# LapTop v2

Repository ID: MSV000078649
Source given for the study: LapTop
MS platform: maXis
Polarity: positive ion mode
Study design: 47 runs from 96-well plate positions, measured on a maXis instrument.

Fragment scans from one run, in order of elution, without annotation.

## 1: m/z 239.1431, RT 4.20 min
105.0331 (999), 163.0735 (151), 106.0354 (108), 222.1568 (65), 221.2033 (63), 159.0851 (62), 193.1961 (58), 122.0689 (56), 91.0540 (55), 104.9639 (54), 112.9923 (53), 90.0020 (51), 107.0346 (51), 92.0587 (50), 110.9847 (50), 162.9685 (50), 164.1206 (50), 165.9753 (48), 168.0827 (48), 84.1064 (47), 129.0833 (47), 63.0958 (44), 90.8909 (44), 213.0779 (44), 45.9353 (43), 181.0947 (42), 123.0441 (40), 126.0668 (40), 194.1536 (40), 103.0515 (37)

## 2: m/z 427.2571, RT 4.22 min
227.1281 (999), 211.0936 (965), 425.2480 (523), 217.1429 (493), 105.0727 (380), 125.0952 (352), 267.1220 (315), 121.0661 (308), 93.0690 (284), 111.0463 (284), 151.0759 (274), 109.0657 (267), 413.2131 (267), 123.0784 (263), 121.1009 (257), 97.1014 (243), 209.0538 (226), 213.1246 (226), 109.1011 (219), 127.0781 (219), 212.0997 (219), 164.0952 (202), 110.0670 (198), 119.0840 (198), 409.3302 (198), 77.9990 (195), 120.0800 (195), 154.0639 (195), 191.1425 (192), 243.1221 (192), 155.1017 (188), 251.1688 (188), 136.9910 (185), 318.1790 (185), 126.0513 (181), 147.1121 (181)

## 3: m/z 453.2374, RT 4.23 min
451.2621 (999), 209.0760 (306), 433.2556 (283), 95.0845 (147), 279.1162 (147), 337.2017 (147), 351.1796 (145), 265.1054 (134), 282.1276 (132), 150.1327 (128), 137.0950 (127), 335.2275 (127), 227.0563 (125), 251.1152 (123), 355.0247 (121), 123.0817 (119), 287.0893 (119), 335.1786 (119), 450.2505 (119), 171.0946 (115), 254.1241 (115), 306.2017 (113), 315.1004 (111), 269.1731 (109), 306.3513 (109), 238.0852 (108), 147.0807 (106), 225.0203 (106), 229.1617 (106), 155.0999 (104), 158.1035 (104), 167.1097 (104), 253.1300 (104), 95.0516 (102), 133.0697 (102), 309.1212 (102)

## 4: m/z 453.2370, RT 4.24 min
451.2679 (999), 433.2505 (226), 209.0772 (186), 451.3484 (125), 450.2555 (121), 133.1013 (114), 211.0944 (112), 267.1184 (110), 119.0905 (109), 251.1278 (100), 173.1337 (98), 305.1709 (97), 255.1046 (92), 261.1203 (85), 245.1439 (84), 373.2451 (84), 138.0566 (80), 170.9567 (77), 343.2132 (76), 197.1578 (75), 126.0223 (74), 235.1167 (74), 133.0718 (72), 209.1256 (72), 321.1833 (72), 165.0938 (71), 175.1448 (71), 95.0903 (70), 141.0023 (70), 149.0560 (70), 169.0924 (70), 105.0639 (68), 123.0442 (68), 163.0067 (68), 181.0531 (68), 183.1109 (68)

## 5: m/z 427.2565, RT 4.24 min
227.1273 (999), 425.2537 (845), 105.0705 (797), 211.0969 (595), 107.0848 (577), 245.1309 (500), 217.1441 (488), 255.1363 (416), 250.1518 (387), 63.9772 (381), 136.0384 (375), 141.1653 (375), 204.1206 (369), 113.9137 (357), 151.0771 (351), 147.1386 (345), 191.1013 (345), 218.1882 (345), 391.2408 (345), 286.1903 (339), 112.0431 (333), 130.0635 (333), 140.1064 (333), 220.1695 (333), 60.0717 (327), 143.1189 (321), 173.2106 (321), 195.0276 (321), 145.0633 (315), 171.0986 (315), 424.3086 (315), 103.0253 (309), 257.1350 (309), 165.0927 (303), 173.1347 (303), 246.1547 (303)

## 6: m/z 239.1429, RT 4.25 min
105.0338 (999), 163.0750 (309), 106.0378 (143), 181.1001 (45), 149.1014 (39), 67.9040 (38), 117.0034 (37), 141.0944 (37), 167.0480 (35), 104.0614 (35), 105.0743 (34), 164.0789 (33), 159.1178 (31), 104.9579 (30), 107.0380 (30), 137.1051 (30), 145.0643 (30)

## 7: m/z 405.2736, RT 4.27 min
171.1013 (999), 227.1288 (583), 245.1373 (551), 217.1437 (377), 125.0968 (326), 387.2347 (302), 107.0853 (238), 97.1022 (167), 369.2256 (136), 259.1696 (107), 218.1462 (101), 153.0901 (95), 108.0871 (88), 389.2416 (80), 135.0823 (80), 246.1391 (80), 159.0802 (79), 91.0551 (78), 189.1076 (78), 101.0959 (69), 172.1094 (69), 388.2422 (69), 228.1332 (65), 105.0690 (62), 119.0841 (62), 117.0670 (60), 121.0998 (60), 193.0885 (58), 371.2310 (56), 249.1810 (56), 126.0991 (55), 95.0833 (54), 101.0588 (54), 229.1372 (52), 250.1093 (49), 403.2048 (47)

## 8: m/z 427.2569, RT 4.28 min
425.2416 (999), 162.1016 (606), 139.1102 (519), 425.2325 (513), 267.1599 (493), 133.1076 (486), 223.1262 (413), 156.0946 (399), 270.1212 (393), 137.0213 (386), 173.1320 (386), 175.1474 (380), 210.1535 (380), 90.0285 (373), 111.8979 (366), 119.0887 (366), 167.0485 (366), 111.0791 (360), 121.1051 (360), 188.1191 (360), 93.0747 (353), 107.0495 (353), 163.1059 (353), 168.1189 (353), 299.1786 (353), 399.2702 (353), 161.8764 (346), 303.0087 (346), 165.1030 (340), 174.1357 (340), 271.1080 (340), 273.1123 (340), 276.1309 (340), 131.1020 (333), 149.0237 (333), 149.0911 (333)

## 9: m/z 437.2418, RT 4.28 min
435.2700 (999), 435.2384 (726), 335.1830 (189), 159.1192 (185), 434.2283 (181), 145.1010 (180), 293.1352 (168), 434.2600 (168), 91.0522 (156), 249.1014 (152), 187.0626 (142), 279.1461 (139), 322.1713 (137), 229.0774 (135), 131.0868 (127), 128.0639 (123), 143.0824 (121), 222.2043 (121), 293.1733 (121), 278.1536 (119), 417.2190 (117), 377.2260 (115), 158.0835 (111), 175.1185 (111), 333.1968 (109), 168.1035 (107), 249.1431 (107), 364.1310 (107), 149.0605 (105), 151.0752 (105), 157.1074 (105), 185.0932 (105), 201.1314 (105), 364.1765 (103), 139.0445 (101), 161.0728 (101)

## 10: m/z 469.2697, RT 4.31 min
249.1432 (999), 467.2312 (885), 467.3019 (821), 467.2626 (643), 450.2571 (618), 267.1586 (541), 103.0515 (529), 171.1013 (465), 257.0998 (465), 451.2373 (458), 261.1048 (446), 340.1365 (433), 122.0733 (420), 159.1243 (420), 95.0525 (414), 177.0923 (414), 251.1255 (401), 137.1214 (395), 161.1319 (376), 129.0697 (369), 168.1068 (369), 175.0801 (369), 93.0711 (363), 191.1128 (363), 245.1386 (363), 307.1662 (363), 227.1045 (357), 88.9225 (350), 114.0623 (350), 181.1239 (350), 324.2411 (350), 54.0296 (344), 80.9613 (337), 191.0627 (337), 237.1440 (337), 265.1470 (337)

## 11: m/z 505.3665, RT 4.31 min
267.1562 (999), 503.2747 (382), 179.1066 (326), 146.0984 (288), 171.1008 (285), 133.1041 (282), 161.0980 (259), 251.1337 (256), 307.1534 (241), 201.1285 (229), 367.2059 (229), 150.0961 (226), 389.1812 (226), 335.0869 (220), 436.2659 (220), 239.1110 (217), 407.2085 (217), 251.1718 (212), 485.2760 (212), 161.0601 (203), 349.1638 (200), 363.2113 (200), 491.2696 (200), 175.1145 (197), 181.0519 (197), 158.0784 (194), 211.1434 (191), 167.0667 (188), 261.1063 (188), 273.1812 (188), 159.0851 (176), 265.0800 (173), 421.0643 (173), 145.1005 (170), 177.1611 (170), 217.1203 (170)

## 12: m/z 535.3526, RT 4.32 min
533.3069 (999), 290.2108 (296), 351.2213 (281), 515.2922 (265), 519.3223 (261), 267.1542 (234), 123.0829 (230), 247.1267 (213), 419.2405 (209), 517.3165 (207), 231.1142 (201), 233.1160 (192), 184.0717 (186), 105.0767 (180), 253.1106 (176), 335.1830 (174), 207.1124 (170), 265.1411 (170), 262.2160 (166), 518.3015 (166), 119.0898 (163), 181.0479 (161), 148.0784 (159), 191.1012 (159), 377.1933 (159), 308.2211 (157), 133.0995 (153), 223.1043 (153), 147.0751 (151), 289.1443 (151), 319.1589 (151), 199.0610 (149), 333.1554 (147), 532.3178 (147), 173.0941 (145), 251.1234 (143)
